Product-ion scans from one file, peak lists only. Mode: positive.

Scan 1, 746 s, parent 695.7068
83.044 <7.7>
252.266 <10.9>
252.749 <8.3>
264.267 <100.0>
282.278 <19.8>
340.884 <8.6>
392.427 <8.6>
543.120 <8.1>
632.632 <46.3>
633.630 <12.9>

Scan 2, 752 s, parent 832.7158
184.073 <100.0>
832.710 <5.9>

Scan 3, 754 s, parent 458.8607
66.967 <3.1>
104.065 <3.5>
142.948 <3.6>
164.930 <27.4>
244.897 <12.0>
262.906 <100.0>
262.932 <6.2>
304.787 <3.6>
321.876 <4.2>
369.141 <4.7>

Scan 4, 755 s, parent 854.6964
86.096 <28.2>
106.874 <29.5>
337.012 <28.5>
368.445 <31.0>
669.559 <33.1>
795.618 <100.0>
854.687 <67.3>

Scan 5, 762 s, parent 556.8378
53.907 <3.9>
56.062 <3.8>
108.895 <4.5>
120.900 <4.2>
121.087 <4.6>
142.961 <4.5>
164.930 <10.4>
262.906 <100.0>
311.269 <5.9>
405.044 <5.9>

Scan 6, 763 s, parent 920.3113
78.016 <34.9>
167.054 <35.4>
225.042 <59.3>
239.094 <100.0>
416.340 <39.3>
472.452 <40.6>
741.300 <35.6>

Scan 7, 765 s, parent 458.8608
164.930 <29.3>
244.895 <11.3>
248.973 <3.8>
262.906 <100.0>
303.840 <4.0>
336.086 <3.9>

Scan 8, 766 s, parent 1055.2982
73.047 <18.7>
167.055 <19.8>
221.083 <26.7>
239.094 <49.7>
299.061 <91.1>
300.061 <34.7>
355.069 <100.0>
356.066 <58.8>
359.025 <41.9>
430.086 <28.7>

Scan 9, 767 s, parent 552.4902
60.928 <37.6>
61.075 <39.5>
132.093 <47.5>
144.093 <85.4>
145.101 <78.2>
196.033 <43.8>
197.132 <41.3>
253.195 <74.7>
268.218 <100.0>
507.314 <44.0>

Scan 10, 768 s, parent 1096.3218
97.865 <68.1>
112.077 <78.4>
227.260 <75.5>
235.909 <86.0>
263.708 <76.3>
403.189 <91.0>
466.802 <100.0>
645.774 <88.8>
655.170 <86.1>
1055.650 <89.0>

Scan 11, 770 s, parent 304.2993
52.930 <4.6>
56.059 <5.1>
61.995 <4.8>
111.116 <37.9>
142.949 <6.2>
164.930 <13.9>
199.169 <8.7>
244.300 <7.2>
244.895 <10.0>
304.299 <100.0>

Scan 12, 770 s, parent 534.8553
91.022 <5.9>
142.947 <100.0>
240.924 <86.8>
258.264 <5.8>
462.423 <6.9>

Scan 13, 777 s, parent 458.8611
51.264 <3.2>
53.115 <3.2>
56.200 <3.5>
59.308 <3.0>
81.296 <3.5>
103.166 <3.6>
164.929 <34.0>
244.896 <9.2>
262.906 <100.0>
304.479 <4.2>

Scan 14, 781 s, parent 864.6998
74.893 <11.3>
88.008 <13.0>
92.896 <10.7>
121.100 <15.9>
123.117 <12.9>
197.081 <100.0>
246.003 <16.6>
357.103 <15.3>
590.121 <14.4>

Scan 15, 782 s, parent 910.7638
184.073 <100.0>
350.687 <23.5>
496.145 <26.2>
810.218 <27.3>

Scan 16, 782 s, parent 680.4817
322.962 <21.9>
495.263 <27.3>
551.326 <93.4>
607.383 <100.0>
663.447 <67.1>

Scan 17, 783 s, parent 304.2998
62.078 <6.2>
98.059 <7.0>
111.117 <38.4>
121.878 <6.8>
164.930 <20.1>
167.108 <8.7>
199.169 <15.7>
221.763 <7.8>
258.967 <7.2>
304.299 <100.0>

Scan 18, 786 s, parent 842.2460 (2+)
223.062 <30.6>
299.060 <30.0>
355.069 <100.0>
356.069 <40.7>
359.027 <25.6>
371.102 <49.9>
429.088 <26.2>
430.094 <35.7>
661.319 <23.0>
1033.930 <25.9>

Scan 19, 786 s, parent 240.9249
52.991 <2.7>
55.918 <3.3>
58.130 <3.2>
59.263 <3.1>
61.207 <3.6>
73.679 <2.9>
81.698 <3.1>
97.751 <3.2>
99.467 <3.6>
142.948 <100.0>

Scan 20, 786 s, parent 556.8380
93.970 <4.2>
164.930 <10.2>
244.895 <6.0>
262.906 <100.0>
463.248 <5.0>
469.707 <5.9>

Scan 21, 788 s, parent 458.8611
56.943 <2.9>
74.903 <3.6>
78.908 <2.9>
164.929 <24.4>
207.792 <3.2>
244.896 <12.5>
262.906 <100.0>
377.258 <3.4>

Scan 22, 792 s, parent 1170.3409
95.035 <66.3>
473.766 <88.9>
514.432 <73.1>
736.810 <100.0>
1095.613 <85.2>

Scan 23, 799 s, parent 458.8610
164.929 <28.1>
244.896 <8.5>
262.906 <100.0>
305.162 <3.7>

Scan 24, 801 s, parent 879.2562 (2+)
285.012 <40.8>
299.062 <75.0>
355.070 <100.0>
356.070 <41.4>
371.103 <46.1>
429.088 <47.9>
530.042 <37.8>
856.938 <42.3>
971.665 <44.7>
996.421 <39.7>

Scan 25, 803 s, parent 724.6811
120.137 <15.7>
129.922 <18.5>
218.103 <19.3>
229.792 <20.9>
265.237 <16.5>
288.853 <18.1>
313.272 <100.0>
353.395 <18.7>
451.413 <76.3>
689.636 <71.7>

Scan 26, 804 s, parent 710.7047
131.102 <84.6>
220.925 <92.2>
335.719 <100.0>
448.704 <88.3>

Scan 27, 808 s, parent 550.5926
64.960 <12.4>
304.274 <16.4>
364.448 <17.3>
381.676 <16.4>
457.031 <15.4>
530.488 <15.4>
550.585 <100.0>

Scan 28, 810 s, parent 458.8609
66.995 <2.9>
81.088 <3.4>
104.948 <3.4>
164.929 <32.9>
225.971 <4.4>
244.895 <12.4>
262.906 <100.0>
262.932 <7.0>
266.912 <3.9>

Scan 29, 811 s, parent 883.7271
86.060 <27.0>
95.912 <26.2>
197.080 <100.0>
198.084 <47.8>
236.860 <32.4>
266.132 <28.0>
562.584 <32.4>
588.164 <36.7>
663.955 <31.5>
754.748 <32.7>

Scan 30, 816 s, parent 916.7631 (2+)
184.074 <45.6>
299.063 <38.7>
341.109 <28.2>
355.071 <100.0>
356.071 <38.6>
357.068 <40.7>
359.028 <38.8>
429.086 <30.2>
748.940 <34.0>
1034.314 <33.8>

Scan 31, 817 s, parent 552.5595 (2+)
136.728 <7.8>
177.698 <8.0>
312.289 <17.9>
342.453 <8.6>
381.529 <9.7>
552.557 <100.0>
616.364 <9.1>

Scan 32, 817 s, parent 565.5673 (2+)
84.875 <8.9>
97.671 <9.5>
268.299 <19.0>
312.291 <9.9>
338.305 <14.0>
391.544 <8.6>
431.763 <8.9>
563.792 <10.6>
565.563 <100.0>
653.670 <10.8>

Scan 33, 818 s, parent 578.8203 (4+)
221.359 <7.3>
284.888 <17.7>
382.864 <100.0>
473.346 <8.5>
643.748 <11.5>
811.591 <10.4>
846.169 <10.1>
1405.680 <13.7>
1706.712 <12.1>
2006.009 <12.7>

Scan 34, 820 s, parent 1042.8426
150.157 <7.0>
184.073 <100.0>
333.353 <6.7>
450.288 <6.7>
849.940 <7.8>

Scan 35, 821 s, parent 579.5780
54.056 <11.8>
71.048 <12.2>
76.900 <11.6>
187.883 <14.7>
193.772 <14.9>
268.299 <23.9>
338.302 <41.8>
343.357 <20.6>
373.324 <19.9>
579.575 <100.0>

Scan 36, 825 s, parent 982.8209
133.057 <8.4>
184.073 <100.0>
254.246 <9.8>
558.270 <9.9>
605.921 <10.0>
954.203 <11.0>

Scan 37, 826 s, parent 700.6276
55.018 <10.2>
89.005 <13.2>
115.021 <25.2>
143.016 <100.0>
161.026 <8.6>
220.976 <8.3>
413.307 <20.9>
522.180 <8.5>
590.171 <8.4>
598.080 <8.1>

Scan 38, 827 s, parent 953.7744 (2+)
299.062 <99.3>
355.068 <100.0>
356.071 <66.1>
359.030 <49.7>
360.024 <43.1>
429.085 <58.1>
430.086 <58.8>
507.935 <42.0>
757.639 <48.2>
1263.530 <51.0>

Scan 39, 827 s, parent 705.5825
241.745 <6.6>
353.174 <5.9>
459.697 <7.6>
480.198 <7.1>
486.762 <7.7>
523.250 <6.9>
658.732 <8.6>
705.580 <100.0>

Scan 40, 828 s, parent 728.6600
77.016 <75.4>
154.992 <75.5>
167.000 <78.4>
262.324 <83.4>
680.350 <100.0>

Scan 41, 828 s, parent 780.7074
233.788 <98.1>
248.764 <82.7>
472.004 <94.7>
566.232 <100.0>

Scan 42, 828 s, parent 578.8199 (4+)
181.066 <4.1>
205.367 <5.1>
284.887 <32.0>
382.864 <100.0>
769.611 <7.6>
1030.527 <8.3>
1655.635 <9.6>

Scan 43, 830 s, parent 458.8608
67.934 <3.0>
125.132 <3.4>
142.948 <4.4>
164.929 <29.2>
244.895 <12.1>
262.906 <100.0>

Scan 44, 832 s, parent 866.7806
111.973 <42.0>
157.860 <49.3>
211.016 <48.8>
265.860 <43.3>
551.498 <100.0>
577.514 <68.6>
644.435 <59.3>

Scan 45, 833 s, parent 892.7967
64.859 <18.7>
91.295 <25.4>
130.573 <20.8>
250.583 <21.6>
577.511 <100.0>
580.546 <27.2>

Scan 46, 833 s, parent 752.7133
92.105 <14.2>
257.212 <17.8>
262.905 <100.0>
313.272 <66.2>
360.883 <21.0>
479.444 <37.8>
529.523 <22.6>
625.532 <21.5>
674.116 <17.7>
717.666 <54.0>

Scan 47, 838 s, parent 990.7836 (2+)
225.043 <24.7>
283.033 <25.5>
299.060 <61.2>
355.069 <100.0>
356.069 <45.6>
357.070 <27.4>
760.674 <36.5>
896.432 <35.5>
1513.988 <37.9>
1963.196 <38.6>

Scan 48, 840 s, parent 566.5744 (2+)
193.305 <4.6>
268.300 <11.2>
312.288 <7.3>
340.318 <6.9>
557.566 <14.1>
566.572 <100.0>
1113.275 <6.2>

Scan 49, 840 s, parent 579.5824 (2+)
91.294 <7.6>
100.849 <4.8>
268.299 <16.5>
338.304 <16.4>
340.319 <10.9>
429.937 <7.2>
570.571 <9.4>
579.580 <100.0>
646.415 <5.7>
828.724 <5.8>

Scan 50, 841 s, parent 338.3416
59.061 <2.4>
122.847 <2.3>
142.948 <100.0>
146.941 <2.4>
192.778 <2.5>
297.288 <3.2>
338.339 <7.9>

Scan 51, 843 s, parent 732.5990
55.018 <52.4>
85.101 <40.2>
111.878 <29.5>
120.977 <100.0>
174.988 <60.2>
192.998 <45.8>
227.773 <37.0>
246.172 <30.1>
445.279 <52.4>
507.256 <34.7>

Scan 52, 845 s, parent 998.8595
216.793 <35.8>
240.154 <39.1>
302.728 <34.0>
313.273 <100.0>
428.198 <35.4>
507.195 <38.3>
515.384 <36.8>
579.631 <38.4>
784.860 <38.9>
965.176 <44.8>

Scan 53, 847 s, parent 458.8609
116.057 <4.0>
135.960 <3.4>
164.929 <25.4>
244.896 <14.4>
255.213 <3.8>
262.906 <100.0>
262.932 <6.7>

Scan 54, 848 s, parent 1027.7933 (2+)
233.278 <19.4>
299.061 <20.6>
355.068 <100.0>
357.070 <19.6>
359.027 <34.8>
371.103 <44.4>
641.747 <25.3>
807.404 <28.4>
1008.544 <32.9>
1150.639 <25.0>

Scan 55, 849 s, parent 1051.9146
95.735 <7.5>
98.514 <6.4>
159.390 <8.1>
162.383 <8.0>
184.073 <100.0>
190.826 <8.5>

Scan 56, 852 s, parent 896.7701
239.237 <12.7>
288.964 <10.1>
293.227 <10.1>
313.272 <10.3>
342.713 <10.8>
482.341 <11.2>
551.502 <100.0>
621.911 <10.8>
623.496 <38.7>
790.965 <11.6>

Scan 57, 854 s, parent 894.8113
91.009 <11.2>
97.076 <11.6>
239.876 <14.0>
313.274 <14.6>
339.290 <23.3>
502.826 <21.8>
577.520 <100.0>
745.894 <15.0>

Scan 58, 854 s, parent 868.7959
181.215 <18.8>
313.271 <29.1>
395.286 <24.0>
551.502 <100.0>
566.173 <20.5>
764.049 <23.3>
794.560 <22.3>

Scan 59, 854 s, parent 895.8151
179.958 <21.8>
215.160 <20.8>
316.667 <26.7>
360.099 <23.6>
403.356 <22.3>
483.562 <23.3>
524.823 <20.6>
565.021 <20.2>
577.512 <32.9>
578.517 <100.0>

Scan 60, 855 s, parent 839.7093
167.986 <37.5>
371.266 <36.5>
463.933 <39.2>
484.255 <32.1>
839.700 <100.0>

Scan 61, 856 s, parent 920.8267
180.061 <63.1>
197.101 <62.4>
275.973 <57.3>
339.287 <68.1>
419.196 <68.5>
437.521 <58.7>
479.518 <59.4>
485.682 <61.5>
577.514 <88.3>
603.542 <100.0>

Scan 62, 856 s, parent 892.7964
64.826 <29.0>
71.384 <30.0>
185.365 <38.0>
577.513 <100.0>

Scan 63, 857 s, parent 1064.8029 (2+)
355.068 <100.0>
356.069 <42.6>
359.026 <30.9>
429.086 <40.9>
693.672 <29.4>
824.171 <30.9>
966.786 <35.4>
1012.297 <33.1>
1111.981 <38.0>
1329.388 <34.0>

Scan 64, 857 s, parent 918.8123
166.890 <40.4>
190.788 <41.1>
241.856 <59.2>
379.916 <46.8>
505.883 <54.9>
536.156 <46.4>
577.514 <100.0>
603.524 <67.9>

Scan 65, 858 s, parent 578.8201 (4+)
284.888 <26.6>
333.381 <5.2>
364.851 <7.5>
382.864 <100.0>
397.085 <6.5>
417.433 <6.2>
910.756 <7.9>
1952.642 <8.2>
2080.321 <8.6>
2211.455 <9.2>

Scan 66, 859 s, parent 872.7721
74.924 <20.8>
125.970 <21.2>
129.951 <22.5>
224.274 <30.5>
291.350 <23.4>
350.950 <27.8>
382.863 <100.0>
403.251 <25.0>
505.843 <23.4>

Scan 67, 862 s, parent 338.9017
56.063 <1.5>
84.081 <4.4>
142.948 <100.0>
201.060 <1.8>
240.924 <2.3>
250.762 <2.0>

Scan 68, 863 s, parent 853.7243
61.900 <7.5>
85.937 <7.6>
96.017 <8.4>
132.092 <11.1>
370.203 <11.1>
391.391 <9.7>
552.732 <11.3>
624.622 <14.2>
764.895 <10.1>
853.723 <100.0>

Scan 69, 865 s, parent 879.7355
85.013 <12.3>
394.767 <15.2>
500.733 <17.4>
706.462 <20.2>
861.883 <16.3>
879.742 <100.0>

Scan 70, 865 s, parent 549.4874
51.931 <60.0>
87.870 <87.3>
102.905 <89.6>
118.003 <76.6>
230.235 <88.3>
236.084 <97.0>
472.245 <100.0>

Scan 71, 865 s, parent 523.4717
52.936 <59.8>
71.973 <79.2>
276.816 <86.2>
377.313 <100.0>

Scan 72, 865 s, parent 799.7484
156.047 <19.4>
484.480 <18.1>
524.472 <45.4>
525.476 <100.0>
526.479 <68.4>
553.505 <46.8>
554.508 <43.1>
603.982 <19.1>
691.881 <20.8>
700.587 <25.6>

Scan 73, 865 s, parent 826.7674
160.939 <35.5>
184.191 <38.2>
428.434 <41.5>
547.417 <44.3>
551.489 <44.5>
552.493 <100.0>
555.509 <43.2>

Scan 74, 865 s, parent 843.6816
85.902 <54.1>
108.055 <70.8>
217.973 <81.2>
244.073 <65.3>
343.984 <73.7>
408.986 <81.5>
512.029 <87.5>
808.832 <100.0>

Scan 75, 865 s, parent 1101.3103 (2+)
264.265 <37.4>
355.068 <100.0>
359.031 <58.9>
463.463 <41.7>
471.759 <45.9>
472.293 <39.3>
488.893 <44.6>
790.277 <55.7>
1181.608 <59.5>

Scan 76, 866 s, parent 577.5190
52.757 <71.0>
53.442 <70.9>
58.278 <77.1>
62.498 <83.6>
78.667 <83.5>
87.025 <78.0>
147.024 <88.9>
188.475 <95.7>
282.367 <100.0>
456.838 <93.9>

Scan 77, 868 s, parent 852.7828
75.994 <45.6>
79.083 <57.4>
120.851 <56.1>
234.219 <58.9>
411.221 <53.2>
551.488 <91.4>
552.498 <100.0>
579.519 <75.7>
804.315 <77.1>

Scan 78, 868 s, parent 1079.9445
184.073 <100.0>
466.957 <11.4>
469.840 <10.3>
498.942 <10.3>
743.312 <13.2>
837.940 <11.2>

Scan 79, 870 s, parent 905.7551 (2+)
162.249 <5.8>
180.227 <7.0>
247.970 <8.6>
299.972 <9.4>
468.700 <10.7>
699.172 <12.4>
905.754 <100.0>
1167.186 <12.9>
1455.369 <16.0>
1518.373 <14.0>

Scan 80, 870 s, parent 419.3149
57.070 <20.4>
71.085 <100.0>
85.101 <39.1>
149.023 <86.9>

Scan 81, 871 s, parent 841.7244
67.919 <14.0>
85.906 <17.6>
537.835 <17.2>
539.561 <16.0>
635.097 <16.7>
654.266 <16.9>
686.105 <16.3>
841.728 <100.0>

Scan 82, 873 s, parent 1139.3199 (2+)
170.820 <39.4>
171.117 <35.1>
263.751 <44.9>
355.069 <100.0>
433.525 <51.6>
632.739 <69.0>
1538.876 <70.8>
1739.076 <86.2>

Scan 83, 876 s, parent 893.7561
65.096 <17.6>
95.922 <23.0>
120.031 <17.8>
137.138 <24.8>
371.455 <21.2>
735.611 <24.1>
820.951 <29.7>
893.765 <100.0>

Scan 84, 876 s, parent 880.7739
62.907 <10.8>
223.785 <14.8>
300.055 <15.1>
379.783 <18.4>
623.499 <100.0>

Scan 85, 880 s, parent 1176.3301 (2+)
299.060 <58.8>
355.068 <87.0>
357.065 <76.8>
553.618 <64.9>
684.139 <71.8>
744.553 <68.8>
765.843 <69.7>
1034.540 <83.1>
1983.533 <84.3>
2253.388 <100.0>

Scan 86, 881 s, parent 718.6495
57.911 <12.4>
60.195 <10.7>
61.410 <11.1>
83.644 <11.6>
91.292 <15.2>
322.595 <16.4>
369.350 <100.0>

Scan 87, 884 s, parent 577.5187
105.955 <35.9>
294.091 <37.3>
294.698 <39.2>
577.513 <100.0>

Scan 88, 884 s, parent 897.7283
63.295 <72.3>
71.415 <76.9>
80.138 <72.1>
91.295 <100.0>
95.431 <77.4>
98.373 <66.4>
111.872 <88.8>
168.359 <88.6>
183.286 <69.5>
223.281 <84.3>

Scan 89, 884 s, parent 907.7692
74.096 <14.2>
75.895 <6.2>
107.965 <5.9>
161.043 <7.0>
189.033 <7.1>
193.144 <6.6>
613.176 <8.0>
625.511 <18.0>
907.767 <100.0>

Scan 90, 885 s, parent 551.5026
107.925 <32.8>
116.960 <34.6>
158.160 <31.6>
201.790 <35.8>
240.961 <36.7>
249.286 <32.1>
305.030 <33.8>
370.287 <38.3>
551.499 <100.0>

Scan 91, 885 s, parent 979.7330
188.873 <12.8>
207.920 <9.7>
483.772 <10.5>
836.216 <11.3>
881.755 <100.0>

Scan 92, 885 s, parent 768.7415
55.237 <75.6>
59.165 <82.0>
61.791 <97.7>
64.601 <85.2>
69.234 <100.0>
90.430 <86.8>
122.253 <95.0>

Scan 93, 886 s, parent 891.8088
351.956 <91.0>
429.452 <100.0>
485.835 <94.3>
752.336 <92.1>

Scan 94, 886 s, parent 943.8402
110.900 <87.7>
197.119 <89.4>
270.930 <92.0>
357.295 <83.3>
487.167 <100.0>

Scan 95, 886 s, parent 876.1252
67.059 <2.4>
83.085 <2.5>
95.085 <3.9>
97.101 <2.3>
109.101 <2.8>
239.236 <2.2>
247.241 <2.4>
265.252 <6.2>
577.517 <100.0>
603.532 <48.4>

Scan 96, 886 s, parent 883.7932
224.099 <37.4>
292.704 <38.9>
405.717 <36.0>
477.291 <43.4>
481.189 <37.6>
626.518 <100.0>

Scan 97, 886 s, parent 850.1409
81.070 <2.2>
83.085 <2.2>
95.085 <3.1>
239.236 <4.4>
265.253 <2.4>
549.487 <4.5>
551.502 <52.5>
577.517 <100.0>
579.532 <2.6>
605.551 <2.0>

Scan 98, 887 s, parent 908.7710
74.096 <8.6>
79.925 <7.3>
142.867 <7.2>
294.694 <8.4>
537.619 <10.0>
599.824 <8.7>
625.511 <12.1>
651.532 <13.0>
885.494 <10.7>
908.777 <100.0>

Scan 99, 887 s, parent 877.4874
81.070 <4.4>
83.085 <4.3>
95.085 <5.2>
109.101 <4.7>
239.237 <3.4>
265.252 <6.5>
577.517 <47.0>
578.520 <100.0>
603.532 <20.2>
604.536 <47.7>

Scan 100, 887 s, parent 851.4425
71.085 <3.2>
81.070 <4.0>
83.085 <3.1>
95.085 <5.6>
239.236 <6.5>
550.492 <5.0>
551.502 <25.0>
552.505 <50.9>
577.517 <42.7>
578.520 <100.0>

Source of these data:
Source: Homo sapiens
Acquired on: Thermo Q Exactive Orbitrap
Strain: CWR22res
Genotype: THEM6 overexpression
Material: prostate cancer cells
Extract: butanol-methanol 1:1
Sample: condition: CWR22res_T6_OE; chromatography: Reversed phase; Acquity CSH C18 (100 x 2.1mm, 1.7um)
Data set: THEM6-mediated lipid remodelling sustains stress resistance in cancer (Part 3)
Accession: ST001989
